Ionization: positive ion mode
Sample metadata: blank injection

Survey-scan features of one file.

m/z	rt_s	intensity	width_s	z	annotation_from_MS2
84.0813	561	1.1e5	32	-
89.0351	563	2.3e5	28	-
144.9821	563	2.1e5	235	-
88.0762	565	8.8e5	24	-
123.0405	565	2.8e5	32	-
139.0178	565	2.5e5	161	-
97.0401	567	3.4e5	176	-
151.0964	573	1.2e5	12	-
89.0351	575	2.0e5	50	-
100.1125	575	9.5e4	82	-
83.0609	579	2.4e6	26	-
88.0762	585	8.6e5	24	-
88.0511	585	1.9e5	18	-
123.0405	587	3.1e5	28	1
124.0871	587	2.3e5	72	-
127.0615	587	1.4e5	24	-
84.0813	587	1.0e5	22	-
130.1591	593	3.9e5	40	-
141.1134	594	2.2e5	40	-
127.0615	596	1.3e5	16	-
88.0511	601	2.0e5	33	-
114.0916	607	6.0e5	50	-	C6H12NO+
100.1125	607	1.0e5	32	-
83.0609	609	2.3e6	28	-
84.0813	609	1.1e5	26	-
88.0762	619	9.0e5	43	-
83.0610	623	1.9e6	14	-
95.0608	625	3.9e5	18	-	C5H7N2+
127.0615	627	1.2e5	10	-
83.0609	629	2.2e6	14	-
141.1134	635	2.1e5	28	-
88.0762	639	9.7e5	10	-
95.0608	641	3.8e5	16	-	C5H7N2+
104.0709	641	2.7e5	32	-	C4H10NO2+
100.1125	641	1.1e5	54	-
89.0350	643	2.0e5	24	-
88.0511	643	2.0e5	42	-
130.1591	645	4.6e5	46	-
127.0615	645	1.4e5	70	-
151.0964	645	1.3e5	70	-
118.0864	647	3.8e6	132	-
141.1022	647	2.3e5	174	-
117.0661	649	1.6e5	50	-
141.1133	653	2.2e5	18	-
124.0870	655	2.2e5	30	-
151.0964	655	1.3e5	68	-
135.0764	655	1.1e5	98	-
112.0872	657	3.6e5	10	-
104.0709	659	2.7e5	30	-	C4H10NO2+
83.0609	665	2.3e6	26	-
112.0872	667	3.4e5	10	-
95.0608	671	3.9e5	75	-	C5H7N2+
141.1133	671	2.1e5	18	-
89.0350	673	1.6e5	18	-
135.0764	673	1.0e5	16	-
112.0872	679	3.7e5	32	-
88.0510	681	1.9e5	52	-
104.0709	683	2.6e5	12	-
83.0609	687	1.9e6	14	-
82.0531	687	1.3e5	58	-
124.0870	689	2.1e5	40	-
132.1019	691	3.4e5	176	-
130.1591	693	4.4e5	20	-
117.0661	695	1.5e5	24	-
84.0813	695	1.1e5	92	-
104.0709	697	2.5e5	28	-
141.1133	697	2.1e5	20	-
112.0872	706	3.5e5	22	-
88.0762	709	9.7e5	44	-	C4H10NO+
83.0609	716	2.1e6	24	-
104.0709	725	2.4e5	10	-
118.0864	731	3.9e6	28	-
88.0762	731	1.1e6	12	-	C4H10NO+
90.0918	731	8.5e5	562	-
130.1590	731	5.1e5	16	-
112.0872	731	4.1e5	28	-
95.0608	731	3.9e5	14	-	C5H7N2+
117.0661	731	1.8e5	40	-
89.0350	731	1.7e5	18	-
135.0764	731	1.1e5	285	-
100.1125	731	1.1e5	89	1
83.0609	733	2.1e6	26	-
151.0964	733	1.3e5	22	-
84.0813	733	1.1e5	42	-
141.1133	735	2.4e5	24	-
104.0709	735	2.3e5	8	-
124.0870	735	2.2e5	30	-
101.0713	735	1.3e5	68	-	C4H9N2O+
95.0608	743	3.4e5	62	-	C5H7N2+
88.0510	743	1.8e5	58	-
125.0710	746	1.3e5	60	-
124.0870	755	2.1e5	28	-
89.0350	757	1.4e5	48	-
83.0609	760	1.9e6	22	-
97.0400	760	2.8e5	54	-
118.0864	764	3.7e6	22	-
127.0615	764	1.3e5	48	-
123.0404	766	3.4e5	40	1
88.0762	768	1.1e6	20	-
139.0178	768	3.0e5	28	-
117.0661	770	1.4e5	28	-
141.1133	774	2.0e5	18	-
88.0510	774	1.7e5	12	-
83.0609	776	1.9e6	10	-
82.0531	776	1.3e5	211	1
83.0609	780	1.8e6	6	-
139.0178	784	2.8e5	16	-
104.0709	784	2.4e5	54	-
83.0610	795	1.6e6	12	-
100.1124	795	1.2e5	46	-
118.0864	797	3.8e6	50	-
112.0872	797	3.8e5	28	-
117.0661	797	1.4e5	318	-
95.0608	799	3.3e5	54	-	C5H7N2+
122.0813	799	3.0e5	338	-
139.0178	799	3.0e5	18	-
83.0609	800	1.8e6	18	-
84.0813	806	1.1e5	50	-
104.0709	808	2.2e5	26	-
88.0762	819	1.1e6	96	-
139.0178	819	3.0e5	18	-
88.0510	819	1.6e5	60	-
127.0615	819	1.1e5	80	-
123.0405	820	3.4e5	54	-
97.0400	820	2.6e5	84	-
84.0813	823	1.1e5	12	-
104.0709	825	2.2e5	14	-
101.0713	825	1.2e5	372	-	C4H9N2O+
100.1124	825	1.1e5	34	-
112.0872	826	3.9e5	24	-
141.1133	826	2.2e5	64	1
151.0964	826	1.2e5	90	-
139.0178	828	3.1e5	36	-
151.0964	832	1.1e5	10	-
132.1019	840	2.9e5	52	-
164.0668	845	4.1e5	949	-
123.0405	845	3.4e5	99	-
95.0608	855	3.1e5	142	-	C5H7N2+
81.0453	857	3.4e5	51	-
84.0813	857	1.1e5	40	-
100.1124	857	1.1e5	24	-
84.0643	859	1.0e5	336	-
118.0864	865	3.7e6	49	-
141.1133	865	2.1e5	26	-
104.0709	867	2.1e5	30	-
100.1124	867	1.2e5	8	-
112.0872	877	4.0e5	43	-
132.1019	877	2.5e5	16	-
104.0709	877	2.1e5	10	-
141.1133	877	2.0e5	20	-
83.0609	879	1.5e6	10	-
97.0400	885	2.4e5	16	-
83.0609	887	1.6e6	22	-
132.1019	889	2.5e5	16	-
124.0870	895	2.2e5	21	-
97.0401	899	2.3e5	57	1
84.0813	903	1.1e5	39	-
132.1019	905	2.6e5	15	-
88.0762	907	1.1e6	39	-
81.0453	912	3.0e5	31	-
88.1126	912	1.3e5	204	-
127.0615	912	1.0e5	47	-
84.0813	914	1.0e5	48	-
112.0872	916	4.1e5	24	-
141.1133	916	2.1e5	51	-
81.0453	940	2.8e5	30	-
144.9274	940	9.7e4	131	-
124.0870	942	2.0e5	46	-
105.0426	944	2.6e5	51	-
128.9536	946	8.1e5	34	1
89.1078	946	1.2e5	132	-
72.0814	946	1.2e5	163	-
168.9459	946	1.0e5	30	-
141.1133	950	2.2e5	12	-
74.0970	952	6.5e5	151	-
132.1019	954	2.5e5	42	-
144.9821	954	1.4e5	110	-
127.0615	954	1.0e5	88	-
83.0609	956	1.6e6	10	-
114.0916	956	8.1e5	721	-	C6H12NO+
152.0472	956	6.3e5	868	-	C6H11KNO+
118.0864	958	4.0e6	128	-
123.0554	958	7.5e5	450	-	C6H6N2O [M+H]+
154.0442	958	2.2e5	1060	-
104.0709	958	1.9e5	20	1
139.0178	960	2.7e5	54	-
124.0870	960	2.1e5	22	-
88.0762	962	1.1e6	30	-
198.2089	962	1.6e5	65	-
81.0453	966	2.5e5	15	-
83.0609	968	1.5e6	10	-
90.0918	968	9.0e5	304	-
141.1133	970	2.0e5	20	-
104.0709	976	1.8e5	27	-
88.0762	978	1.1e6	18	-
132.1019	978	2.2e5	15	-
112.0872	980	4.3e5	29	-
123.0405	980	2.8e5	52	1
81.0453	982	2.3e5	10	-
81.0453	999	2.4e5	18	-
132.1019	999	2.4e5	20	-
123.0554	1001	7.5e5	78	-
74.0970	1001	6.8e5	45	-
132.1019	1007	2.2e5	14	-
124.0870	1009	2.0e5	80	-
105.0426	1009	1.4e5	160	-
118.0864	1011	3.9e6	57	-
83.0609	1013	1.4e6	60	-
88.0762	1013	1.1e6	14	-
74.0970	1013	7.1e5	51	-
81.0453	1013	2.5e5	19	-
95.0608	1019	2.7e5	284	-	C5H7N2+
112.0872	1021	4.2e5	25	-
139.0178	1021	3.2e5	68	-
132.1019	1021	2.1e5	14	-
88.0762	1023	1.1e6	49	-
141.1133	1025	2.2e5	41	-
104.0709	1025	1.7e5	12	-
112.0872	1033	4.0e5	20	-
132.1019	1040	2.0e5	13	-
141.1133	1042	1.9e5	21	-
97.0400	1042	1.6e5	11	-
84.0813	1042	1.0e5	78	-
139.0178	1044	3.2e5	8	-
132.1019	1050	2.2e5	14	-
104.0709	1052	1.9e5	39	-
97.0400	1056	2.0e5	14	-
83.0609	1067	1.3e6	75	-
141.1133	1067	1.8e5	13	-
124.0870	1067	1.8e5	11	-
139.0178	1069	3.3e5	29	-
112.0872	1071	4.1e5	29	-
141.1134	1073	2.0e5	27	-
88.0762	1075	1.1e6	25	-
123.0554	1075	6.9e5	103	-
123.0405	1075	3.2e5	122	-
124.0870	1075	1.9e5	19	-
104.0710	1077	1.8e5	27	-
118.0864	1079	3.6e6	55	-
113.1076	1079	1.5e5	160	-
74.0970	1085	7.3e5	86	-
81.0453	1085	2.0e5	13	-
112.0872	1087	3.8e5	21	-
124.0870	1098	1.9e5	69	-
104.0709	1102	1.7e5	38	-
141.1133	1104	1.7e5	15	-
84.0813	1106	1.1e5	48	-
88.0762	1110	1.1e6	38	-	C4H10NO+
81.0453	1110	2.0e5	11	-
123.0405	1113	3.4e5	61	-
112.0872	1123	3.6e5	10	-
118.0864	1127	3.4e6	10	-
88.0762	1127	1.2e6	17	-	C4H10NO+
81.0453	1127	1.9e5	15	-
141.1133	1129	1.7e5	25	-
104.0709	1140	1.7e5	61	-
88.1126	1142	1.4e5	128	-
118.0864	1144	3.3e6	46	-
83.0609	1144	1.2e6	17	-
132.1019	1144	2.1e5	42	-
81.0453	1144	2.0e5	15	-
141.1133	1144	1.8e5	17	-
112.0872	1146	3.7e5	21	-
81.0453	1153	1.7e5	21	-
112.0872	1157	3.5e5	55	-
88.0762	1159	1.0e6	23	-
139.0178	1165	3.6e5	36	-
83.0609	1174	1.2e6	21	-
74.0970	1174	6.9e5	40	-
123.0554	1174	6.5e5	25	-
139.0178	1182	3.8e5	69	-
118.0865	1184	3.1e6	19	-
132.1019	1184	2.1e5	8	-
141.1134	1184	1.6e5	21	-
74.0970	1186	7.1e5	57	-
88.0762	1191	1.0e6	21	-
81.0453	1193	1.7e5	23	-
84.0813	1193	1.1e5	42	-
132.1019	1199	1.9e5	15	-
104.0709	1201	1.4e5	17	-
83.0609	1209	1.0e6	8	-
118.0864	1220	2.8e6	69	-
141.1133	1247	1.4e5	25	-
112.0872	1249	3.2e5	21	-
132.1019	1249	1.8e5	11	-
104.0709	1249	1.5e5	42	-
83.0609	1251	9.8e5	19	-
88.0762	1251	9.7e5	133	-
74.0970	1251	6.7e5	48	-
214.0907	1251	2.0e5	496	-
84.0813	1251	1.0e5	29	-
270.1478	1254	1.0e5	142	-
84.0813	1260	1.0e5	36	-
123.0405	1264	3.4e5	99	-
112.0872	1264	2.5e5	25	-
104.0709	1270	1.5e5	32	-
139.0178	1275	3.6e5	27	-
180.0443	1289	1.1e5	844	-
139.0178	1291	3.7e5	11	-
141.1133	1291	1.2e5	11	-
139.0178	1298	3.6e5	13	-
84.0813	1298	9.7e4	27	-
104.0710	1304	1.4e5	68	1
132.1019	1308	1.8e5	40	-
123.0405	1313	3.4e5	21	-
123.0554	1315	5.8e5	78	-
132.1019	1321	1.7e5	22	-
118.0865	1330	2.1e6	34	-
141.1134	1343	1.1e5	11	-
143.0395	1345	2.6e5	320	-
119.0397	1345	1.2e5	186	-
84.0813	1345	1.1e5	43	-
123.0554	1349	5.5e5	21	-
88.0762	1351	8.2e5	11	-
139.0178	1362	3.9e5	68	-
123.0405	1368	3.9e5	55	1
84.0813	1368	1.1e5	89	-
88.0762	1375	1.1e6	21	-
217.1068	1375	4.6e5	403	-
234.1333	1377	2.7e5	368	1	C10H20NO5+
279.1586	1377	1.5e5	62	1
231.1588	1377	1.1e5	75	-
400.2434	1377	1.1e5	16	-
163.1328	1377	1.0e5	238	-
199.1439	1378	9.3e5	13	1	C10H19N2O2+
255.2062	1378	7.0e5	10	1	C14H27N2O2+
276.1953	1378	4.2e5	10	1	C17H26NO2+
244.0938	1378	2.6e5	12	1
149.0233	1378	2.2e5	52	1
244.2016	1378	2.1e5	11	1
227.1751	1378	2.0e5	10	1
227.2114	1378	1.8e5	11	1
300.2639	1378	1.7e5	10	1
290.2684	1378	1.6e5	10	1
123.0806	1378	1.5e5	31	-
154.1225	1378	1.3e5	29	-
428.2747	1378	1.3e5	13	1
200.1643	1378	1.3e5	12	-
109.1015	1378	1.2e5	17	-
178.1225	1378	1.1e5	17	-
241.1906	1378	1.0e5	10	-
214.1798	1378	9.7e4	12	-
172.1330	1380	7.5e5	19	1
123.0554	1380	7.2e5	66	-
228.1955	1380	4.5e5	13	1	C13H26NO2+
313.1428	1380	2.6e5	64	1
130.1591	1382	1.3e6	437	1	C8H20N+
74.0970	1382	8.1e5	107	1
237.1958	1382	1.7e5	15	1
88.1126	1382	1.6e5	133	-
83.0609	1384	1.7e6	15	-
88.0762	1384	1.3e6	45	-
114.0916	1384	8.7e5	311	-	C6H12NO+
90.0918	1386	1.0e6	144	-
112.0872	1386	4.8e5	21	-
138.0912	1386	2.7e5	45	1
132.1019	1386	2.3e5	63	-
156.1382	1386	1.3e5	103	1
122.0965	1388	2.4e6	25	1
242.0781	1388	2.7e5	12	1
225.0516	1388	2.2e5	12	1
136.1120	1388	1.2e5	29	-
76.0763	1388	1.1e5	59	-
100.1125	1390	2.1e5	533	-	C6H14N+
183.0780	1390	1.0e5	114	-
83.0609	1392	2.9e6	18	-
202.1799	1392	4.8e5	31	1
338.3409	1392	2.9e5	18	1
141.1133	1392	1.9e5	28	-
112.0871	1394	4.6e5	8	-
402.1162	1396	3.0e5	10	1
385.0895	1396	2.6e5	23	1
118.0864	1398	1.3e6	33	-
250.9874	1398	1.1e5	18	-
84.0642	1402	1.7e5	26	-
156.9905	1402	1.6e5	119	-
74.0970	1404	7.3e5	74	-
132.1019	1404	2.3e5	14	-
178.9861	1414	1.7e5	190	-
170.1174	1418	1.3e5	94	-
708.5102	1420	2.7e5	39	1
132.1019	1420	2.6e5	17	-
97.0400	1421	4.7e5	41	-
123.0556	1421	4.3e5	8	-
210.0282	1421	1.0e5	137	-
83.0609	1423	3.6e6	43	1
680.4791	1425	2.3e5	39	1
663.4520	1425	1.0e5	39	-
82.0531	1427	2.4e5	37	-
118.0864	1431	1.1e6	16	-
162.9843	1435	1.1e5	72	-
84.0642	1439	2.0e5	14	-
95.0608	1445	6.1e5	64	-	C5H7N2+
141.1021	1445	5.5e5	55	-	C7H13N2O+
647.4575	1445	2.8e5	69	1
151.0964	1445	1.3e5	82	-
181.9969	1445	1.2e5	174	-
83.0609	1455	3.9e6	39	1
95.0608	1455	6.6e5	10	-	C5H7N2+
97.0400	1455	4.9e5	74	-
